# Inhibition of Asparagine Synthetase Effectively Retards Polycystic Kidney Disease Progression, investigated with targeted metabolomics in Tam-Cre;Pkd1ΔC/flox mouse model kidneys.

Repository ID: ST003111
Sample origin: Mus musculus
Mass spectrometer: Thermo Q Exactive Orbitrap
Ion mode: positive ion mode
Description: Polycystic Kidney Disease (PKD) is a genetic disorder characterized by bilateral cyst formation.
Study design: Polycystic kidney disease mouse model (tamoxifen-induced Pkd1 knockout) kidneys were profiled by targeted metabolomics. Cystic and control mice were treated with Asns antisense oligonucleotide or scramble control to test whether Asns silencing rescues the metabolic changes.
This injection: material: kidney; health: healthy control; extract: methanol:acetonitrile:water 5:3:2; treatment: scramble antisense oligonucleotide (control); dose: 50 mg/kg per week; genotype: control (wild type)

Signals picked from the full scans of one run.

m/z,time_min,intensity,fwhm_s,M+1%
78.999,4.33,1.3e5,5,-
141.955,4.33,8.0e4,6,-
112.528,4.33,1.8e6,4,-
156.991,4.33,4.6e5,7,-
117.028,4.33,1.5e5,5,-
118.528,4.34,2.4e6,2,-
183.101,4.34,7.8e4,7,-
68.993,4.35,1.1e6,1,-
288.892,4.35,8.9e4,7,-
88.509,4.35,2.1e6,7,-
108.518,4.36,2.0e5,7,-
111.023,4.36,9.0e4,3,-
91.505,4.36,2.9e5,1,-
170.985,4.37,1.6e5,30,-
184.986,4.37,1.1e6,5,-
107.020,4.37,3.4e5,4,-
118.528,4.38,2.2e6,4,-
109.023,4.38,1.9e6,7,-
101.012,4.38,9.7e4,8,-
133.975,4.38,1.1e5,12,-
83.038,4.38,8.0e4,10,-
77.999,4.38,1.8e6,2,-
68.993,4.38,1.3e6,2,-
186.956,4.38,1.2e6,4,-
115.964,4.38,5.7e5,13,-
91.505,4.38,2.8e5,2,-
113.029,4.38,1.8e5,5,-
91.009,4.39,8.7e4,6,-
98.984,4.40,9.6e4,7,-
68.993,4.40,1.1e6,5,-
84.045,4.40,4.8e5,30,-
98.016,4.41,2.1e5,6,-
200.996,4.41,3.6e5,16,-
143.959,4.41,1.4e5,2,-
161.970,4.41,1.2e5,6,-
111.023,4.42,7.7e4,6,-
118.528,4.43,2.0e6,11,-
77.999,4.43,1.8e6,25,-
119.029,4.43,2.2e5,5,-
100.014,4.43,2.1e5,3,-
